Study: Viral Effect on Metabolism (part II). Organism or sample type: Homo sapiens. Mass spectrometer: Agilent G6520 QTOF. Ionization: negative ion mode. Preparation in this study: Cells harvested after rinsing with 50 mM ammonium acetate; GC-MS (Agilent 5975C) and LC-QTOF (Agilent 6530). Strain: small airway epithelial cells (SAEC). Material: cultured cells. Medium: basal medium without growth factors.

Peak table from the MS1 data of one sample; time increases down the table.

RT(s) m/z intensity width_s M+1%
1087 337.235 7.9e2 88 -
1087 318.147 7.7e2 90 -
1088 297.200 8.8e2 18 -
1089 257.925 1.1e3 70 -
1090 406.247 1.0e3 23 -
1090 418.249 8.8e2 12 -
1090 445.285 8.8e2 18 -
1090 263.038 8.8e2 58 -
1090 492.328 7.4e2 38 -
1092 196.995 1.1e3 18 -
1092 392.245 7.5e2 16 -
1093 475.299 1.2e3 30 -
1093 490.299 8.0e2 13 -
1094 209.069 1.2e3 45 -
1094 409.277 1.1e3 12 -
1094 191.019 8.0e2 21 -
1095 375.183 8.3e2 32 -
1096 210.916 1.2e3 8 -
1096 359.198 8.0e2 9 -
1096 325.023 7.9e2 13 -
1097 233.925 1.2e3 29 -
1097 451.309 7.7e2 22 -
1098 431.278 8.6e2 12 -
1098 291.213 7.4e2 32 -
1099 259.921 8.5e2 48 -
1099 188.936 8.4e2 7 -
1100 132.997 1.0e3 67 -
1100 474.280 1.0e3 13 -
1100 445.293 9.4e2 8 -
1101 330.989 8.5e2 16 -
1102 565.328 9.3e2 10 -
1103 474.289 1.1e3 17 -
1105 608.382 1.1e3 83 -
1106 436.282 8.7e2 31 -
1107 310.900 1.2e3 30 -
1107 253.219 9.8e2 26 -
1107 325.018 8.2e2 21 -
1107 1041.046 8.2e2 11 -
1108 304.169 1.0e3 100 -
1108 564.344 8.2e2 8 -
1108 375.175 7.8e2 7 -
1109 196.994 8.5e2 7 -
1110 275.103 8.6e2 7 -
1111 310.903 8.6e2 9 -
1112 234.923 1.1e3 23 -
1112 406.246 9.2e2 40 -
1112 625.400 7.7e2 17 -
1113 565.321 1.1e3 82 54
1113 241.217 1.1e3 29 -
1114 263.035 8.8e2 11 -
1114 232.177 8.7e2 63 -
1114 474.281 8.1e2 37 -
1114 392.238 7.7e2 13 -
1115 143.108 1.4e3 139 -
1116 984.005 1.2e3 16 -
1116 448.268 1.1e3 14 -
1116 188.943 8.2e2 9 -
1117 186.987 1.2e3 15 -
1117 297.202 1.1e3 29 -
1117 337.230 7.8e2 8 -
1117 415.278 7.4e2 44 -
1118 375.182 8.0e2 9 -
1119 214.913 8.3e2 15 -
1119 625.394 7.8e2 13 -
1121 175.162 1.2e3 205 -
1121 431.278 8.2e2 70 -
1121 260.918 8.0e2 25 -
1121 230.991 7.4e2 9 -
1122 284.265 1.6e3 10 -
1122 310.898 1.0e3 5 -
1122 199.170 8.0e2 66 -
1123 389.270 7.9e2 15 -
1124 430.252 7.6e2 20 -
1124 361.190 7.5e2 30 -
1126 463.291 1.5e3 18 -
1126 275.105 9.0e2 17 -
1127 419.273 1.1e3 39 -
1127 418.250 9.5e2 36 -
1127 188.938 9.0e2 43 -
1127 425.284 7.6e2 16 -
1128 463.020 1.4e3 10 -
1128 477.334 1.3e3 14 -
1128 592.331 9.5e2 93 -
1129 297.198 9.8e2 11 -
1129 624.411 9.4e2 10 -
1129 375.179 8.6e2 17 -
1130 461.288 1.6e3 154 -
1130 253.215 9.0e2 31 -
1130 436.057 8.4e2 10 -
1131 423.277 1.6e3 110 -
1131 445.288 9.3e2 37 -
1131 625.401 7.5e2 16 -
1132 330.992 8.0e2 46 -
1134 297.202 1.0e3 120 -
1135 490.308 1.1e3 44 -
1135 173.078 8.3e2 90 -
1135 205.052 8.3e2 20 -
1136 365.231 1.6e3 17 -
1137 477.329 1.0e3 27 -
1137 301.237 7.6e2 18 -
1138 134.971 1.0e3 67 -
1138 281.247 7.7e2 82 -
1138 255.024 7.4e2 13 -
1140 391.250 1.2e3 28 -
1140 209.069 1.1e3 50 -
1140 180.991 7.5e2 8 -
1141 415.282 8.0e2 23 -
1142 463.283 1.4e3 11 -
1142 451.310 9.1e2 32 -
1142 116.999 8.8e2 46 -
1143 114.927 1.2e3 20 -
1143 253.070 1.1e3 24 -
1143 123.032 1.0e3 12 -
1143 192.069 9.8e2 20 -
1144 431.271 9.1e2 23 -
1144 418.249 7.4e2 8 -
1145 499.275 8.4e2 40 -
1145 278.153 8.3e2 100 -
1146 436.280 8.6e2 11 -
1147 171.138 1.4e3 177 -
1147 409.279 1.3e3 147 -
1148 448.272 1.2e3 33 -
1148 417.267 1.1e3 8 -
1149 288.911 8.6e2 26 -
1149 389.266 7.5e2 35 -
1150 430.243 8.0e2 27 -
1151 755.455 9.0e2 38 -
1151 255.023 7.7e2 11 -
1151 517.280 7.7e2 71 -
1152 391.248 1.3e3 10 -
1152 186.981 1.1e3 13 -
1152 706.995 8.4e2 67 -
1152 335.900 8.0e2 47 -
1152 625.390 7.6e2 10 -
1153 436.286 7.8e2 18 -
1154 204.913 1.2e3 54 -
1154 214.912 9.7e2 25 -
1154 625.399 8.0e2 53 -
1154 610.353 7.9e2 21 -
1155 463.289 1.4e3 23 -
1155 983.992 1.2e3 5 -
1155 415.278 7.7e2 26 -
1156 325.019 1.2e3 17 -
1157 132.997 1.2e3 64 -
1157 312.987 8.0e2 88 -
1158 227.201 1.2e3 115 -
1158 186.986 9.6e2 9 -
1158 263.038 8.8e2 30 -
1158 220.887 7.5e2 24 -
1159 432.266 1.3e3 107 -
1160 404.233 7.9e2 19 -
1161 475.301 1.2e3 46 -
1161 291.214 1.0e3 105 -
1162 624.406 1.0e3 54 -
1162 253.073 8.9e2 10 -
1162 301.235 8.3e2 30 -
1163 337.897 9.0e2 53 -
1165 418.250 1.0e3 19 -
1166 352.861 1.0e3 13 -
1167 475.304 9.9e2 11 -
1167 241.217 9.5e2 41 -
1167 359.199 7.7e2 38 -
1168 197.038 1.3e3 61 -
1168 123.034 1.1e3 92 -
1168 275.105 9.8e2 44 -
1169 477.330 1.0e3 15 -
1170 448.270 1.3e3 100 -
1170 235.178 9.8e2 14 -
1170 592.333 8.3e2 14 -
1170 312.984 7.4e2 10 -
1171 406.249 8.6e2 6 -
1171 232.177 8.3e2 6 -
1172 358.878 7.8e2 32 -
1173 365.231 1.6e3 46 33
1177 583.338 1.2e3 29 -
1177 418.246 9.1e2 7 -
1178 391.248 1.2e3 14 -
1178 337.235 9.5e2 39 -
1178 335.900 8.7e2 29 -
1179 173.075 7.9e2 9 -
1180 706.991 8.0e2 40 -
1181 253.070 8.4e2 19 -
1181 415.283 7.8e2 12 -
1181 180.995 7.8e2 28 -
1181 116.072 7.6e2 56 -
1182 198.955 1.4e3 73 -
1182 176.930 1.4e3 32 -
1182 474.280 9.4e2 35 -
1182 116.996 7.9e2 17 -
1183 347.212 1.1e3 30 -
1183 477.330 1.0e3 24 -
1183 352.859 8.5e2 11 -
1184 418.253 9.9e2 18 -
1184 338.897 8.4e2 63 -
1185 235.181 1.1e3 54 -
1185 475.297 1.1e3 53 -
1186 463.293 1.4e3 21 -
1186 404.234 8.6e2 77 -
1187 417.269 9.2e2 26 -
1187 123.032 8.5e2 15 -
1187 431.272 7.6e2 8 -
1188 209.071 1.1e3 9 -
1189 304.169 8.4e2 20 -
1189 608.387 7.7e2 14 -
1190 209.068 1.2e3 93 -
1190 175.162 1.1e3 89 -
1190 253.074 9.6e2 6 -
1190 420.261 8.0e2 8 -
1191 312.985 8.1e2 10 -
1191 321.197 7.6e2 43 -
1192 489.282 1.2e3 14 -
1192 188.939 9.4e2 70 -
1193 605.997 9.5e2 63 -
1193 499.275 9.1e2 47 -
1193 288.914 8.7e2 11 -
1194 475.302 9.7e2 10 -
1194 196.993 8.9e2 38 -
1194 451.309 8.1e2 25 -
1195 232.178 9.1e2 27 -
1196 352.855 7.4e2 15 -
1197 565.326 8.4e2 23 -
1198 489.276 1.4e3 16 -
1198 608.378 8.7e2 11 -
1199 599.378 1.5e3 55 -
1199 257.924 1.4e3 89 -
1199 116.999 9.1e2 22 -
1199 281.249 8.2e2 33 -
1199 253.069 8.0e2 24 -
1200 214.912 1.1e3 30 -
1200 115.077 1.1e3 10 -
1200 436.286 7.7e2 5 -
1200 301.235 7.5e2 32 -
1201 375.178 8.6e2 66 -
1202 259.920 1.1e3 73 -
1202 418.245 8.7e2 12 -
1202 196.904 8.6e2 8 -
1202 312.988 8.3e2 40 -
1203 132.996 1.1e3 53 -
1203 263.039 9.9e2 14 -
1204 180.995 7.4e2 24 -
1205 608.383 8.2e2 35 -
1206 274.880 1.0e3 71 -
1206 227.203 9.1e2 7 -
1206 275.104 8.8e2 15 -
1206 431.269 7.5e2 11 -
1207 168.964 9.8e2 46 -
1207 176.977 7.9e2 18 -
1208 249.022 1.6e3 26 -
1208 463.292 1.3e3 18 -
1208 134.971 1.2e3 57 -
1208 487.281 1.1e3 51 -
1208 325.018 1.0e3 53 -
1208 235.179 9.3e2 13 -
1208 477.336 9.1e2 12 -
1209 396.863 1.6e3 38 -
1209 210.920 1.5e3 11 -
1209 431.278 8.7e2 28 -
1209 445.286 7.5e2 54 -
1210 318.148 8.2e2 49 -
1210 406.252 7.6e2 6 -
1211 234.923 1.3e3 89 -
1211 610.348 8.5e2 73 -
1211 338.893 7.5e2 20 -
1212 214.915 1.1e3 20 -
1213 391.251 1.4e3 67 -
1214 186.978 1.6e3 39 -
1214 490.302 7.9e2 5 -
1215 419.266 9.8e2 6 -
1215 304.170 9.5e2 29 -
1215 409.276 9.1e2 8 -
1215 232.176 7.7e2 15 -
1216 1062.019 9.3e2 149 -
1217 451.308 7.6e2 18 -
1217 196.904 7.4e2 16 -
1218 474.280 8.5e2 10 -
1218 375.179 8.2e2 15 -
1218 329.030 7.7e2 35 -
1219 234.921 1.4e3 25 -
1219 347.211 9.9e2 38 -
1220 365.235 1.4e3 16 -
1220 291.217 1.0e3 8 -
1220 192.069 9.9e2 100 -
1220 253.216 8.7e2 35 -
1221 233.924 1.7e3 99 -
1221 583.344 1.1e3 58 -
1221 527.960 9.2e2 14 -
1222 565.322 9.1e2 42 -
1222 176.978 8.6e2 8 -
1223 337.234 8.9e2 16 -
1223 436.279 8.0e2 8 -
1224 516.019 1.5e3 14 -
1225 423.276 1.4e3 57 -
1225 463.292 1.4e3 28 -
1225 134.970 1.1e3 8 -
1225 275.104 9.6e2 29 -
1226 205.053 9.5e2 72 -
1226 293.893 9.2e2 10 -
1228 288.911 1.2e3 26 -
1228 204.912 1.2e3 84 -
1228 325.019 1.0e3 8 -
1228 304.166 9.2e2 12 -
1229 176.929 1.3e3 51 -
1229 173.077 9.9e2 56 -
1229 235.179 9.5e2 11 -
1230 325.023 8.7e2 12 -
1231 196.991 9.6e2 13 -
1232 592.331 9.4e2 72 -
1232 451.315 7.4e2 13 -
1233 199.169 7.8e2 72 -
1235 241.217 1.1e3 46 -
1235 98.952 1.1e3 97 -
1235 196.995 8.2e2 14 -
1236 167.025 1.5e3 65 -
1236 691.974 8.1e2 23 -
1236 281.246 7.5e2 14 -
1238 983.998 1.4e3 94 -
1238 312.987 9.8e2 22 -
1238 304.170 8.8e2 23 -
1239 780.028 1.0e3 80 -
1239 112.984 9.3e2 12 -
1240 463.285 1.3e3 17 -
1240 260.919 9.9e2 31 -
1240 908.052 9.2e2 33 -
1240 270.881 8.2e2 30 -
1240 119.136 8.1e2 24 -
1240 318.147 7.4e2 12 -
1241 259.920 1.3e3 35 -
1241 605.995 9.2e2 44 -
1241 356.992 9.0e2 16 -
1241 358.877 8.8e2 16 33
1241 196.902 8.1e2 8 -
1241 301.235 7.9e2 14 -
1242 134.971 1.1e3 17 -
1242 624.406 9.7e2 63 -
1242 94.981 9.1e2 5 -
1242 419.267 8.3e2 11 -
1243 881.025 1.3e3 531 -
1243 419.274 9.3e2 22 -
1243 706.995 7.9e2 42 -
1244 132.996 1.2e3 18 -
1244 117.000 1.0e3 8 -
1245 364.236 1.6e3 22 -
1245 254.904 8.4e2 34 -
1245 197.038 7.7e2 14 -
1246 214.913 1.2e3 31 -
1246 359.199 7.7e2 48 -
1247 192.903 1.5e3 108 -
1247 288.909 1.1e3 7 -
1247 337.235 1.0e3 17 -
1247 114.926 9.7e2 31 -
1247 325.017 7.7e2 13 -
1248 270.879 1.0e3 8 -
1248 271.027 9.8e2 7 -
1248 474.840 8.9e2 22 -
1248 436.281 7.6e2 8 -
1249 396.863 1.6e3 34 -
1249 475.301 8.7e2 13 -
1250 352.856 9.3e2 35 -
1250 608.382 8.9e2 13 -
1253 419.300 1.1e3 6 -
1253 143.117 8.5e2 6 -
1254 257.939 1.5e3 6 -
1254 59.019 1.4e3 6 -
1254 365.248 1.2e3 7 -
1254 391.271 1.2e3 6 -
1254 389.288 8.4e2 6 -
1255 582.400 1.4e3 6 -
1255 418.271 9.5e2 5 -
1255 254.918 8.9e2 4 -
1255 592.362 8.5e2 6 -
1255 227.214 8.3e2 5 -
1255 318.167 8.0e2 6 -
1255 297.046 7.9e2 6 -
1255 117.007 7.6e2 5 -
1256 209.081 1.6e3 6 -
1256 461.314 1.3e3 6 -
1256 463.314 1.3e3 6 -
1256 313.003 8.9e2 6 -
1256 235.197 8.4e2 5 -
1256 196.917 8.3e2 7 -
1256 220.902 7.5e2 6 -
1257 409.301 1.1e3 6 -
1257 192.082 1.0e3 6 -
1257 114.935 9.6e2 6 -
1257 171.148 8.6e2 5 -
1260 284.267 1.5e3 312 -
1260 461.288 1.4e3 106 -
1260 624.407 8.1e2 5 -
1260 755.458 7.5e2 48 51
1261 409.277 1.1e3 9 -
1261 214.914 1.1e3 6 -
1262 608.381 8.4e2 61 -
1262 196.994 8.2e2 8 -
1263 116.997 8.6e2 23 -
1264 176.930 1.5e3 33 -
1264 463.293 1.2e3 11 -
1264 196.902 1.1e3 10 -
1264 197.035 1.0e3 9 -
1265 477.331 9.8e2 17 -
1265 583.343 8.6e2 7 -
